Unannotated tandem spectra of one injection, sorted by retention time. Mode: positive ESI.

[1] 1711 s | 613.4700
Intense [33-100%]: 521.3845 595.5076. Moderate [8-33%]: 335.1264 337.3046 489.3339 503.3607 529.4658 539.4206 557.5181 577.4437 594.5395. Faint [0-8%]: 259.1447 341.2560 555.5121.

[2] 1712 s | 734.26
Intense [33-100%]: 593.4173 702.3017. Moderate [8-33%]: 561.3947 715.3126. Faint [0-8%]: 716.3145.

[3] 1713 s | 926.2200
Intense [33-100%]: 335.2091 583.3679 584.3823. Moderate [8-33%]: 336.2784 337.2644 491.3463 565.3731 566.4438 585.4506 727.3154 744.9821. Faint [0-8%]: 305.3101 473.3944 728.3687.

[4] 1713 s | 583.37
Intense [33-100%]: 491.3215 565.3979. Moderate [8-33%]: 335.2621 337.2888 473.3242 492.3962 509.3644 566.4687. Faint [0-8%]: 229.2154 383.2418 421.4072 459.2997 474.4426 499.2784.

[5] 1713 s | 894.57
Intense [33-100%]: 613.2845 614.2047 615.2665 833.3232 834.4062 835.5240. Moderate [8-33%]: 526.3329 608.4013 709.7016 711.7491 860.4135 875.3853 876.4995 877.5057.

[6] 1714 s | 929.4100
Intense [33-100%]: 586.4620 587.4446 651.3304 681.2831. Moderate [8-33%]: 489.2025 568.4886 585.4545 652.2809 682.3220 767.4062. Faint [0-8%]: 519.3564 569.4568 588.4371 730.3574.

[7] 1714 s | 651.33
Intense [33-100%]: 489.1969. Moderate [8-33%]: 347.0840 405.1277 490.2856.

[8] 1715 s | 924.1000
Intense [33-100%]: 335.2477 583.4699. Moderate [8-33%]: 491.3484 565.3860 727.4342. Faint [0-8%]: 337.2223 473.4297 646.2287.

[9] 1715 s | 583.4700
Intense [33-100%]: 491.4054 565.3629. Moderate [8-33%]: 335.2966 337.2678 473.3352 509.3957. Faint [0-8%]: 213.1256 229.1452 231.1241 365.2460 459.3552 499.3974 541.4279 547.4337.

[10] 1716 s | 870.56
Intense [33-100%]: 675.2489 676.3515. Moderate [8-33%]: 502.3785 590.4178 591.2186 608.4970 837.6012 851.8719 868.5352. Faint [0-8%]: 677.1917 730.8513 836.6553 845.7189 853.7095.

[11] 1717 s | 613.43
Intense [33-100%]: 595.4434. Moderate [8-33%]: 335.2626 337.3629 503.4329 521.3803 539.4573 557.4691. Faint [0-8%]: 241.1991 429.3878 435.4823 475.3115 489.3568 529.4363 577.3633.

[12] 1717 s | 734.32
Intense [33-100%]: 593.4131 702.2694. Moderate [8-33%]: 561.3773 715.2855. Faint [0-8%]: 716.3399.

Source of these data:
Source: Picocystis sp.
MS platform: LTQ XL
Preparation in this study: Total lipid extracts of phytoplankton cultures analysed by LC-MS on an LTQ XL in positive ion mode.
Run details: extract: total lipid extract; method: LTQ XL, positive mode; strain: SENEW1
Title: Eukaryotic marine phytoplankton cultures total lipid extracts positive mode
MassIVE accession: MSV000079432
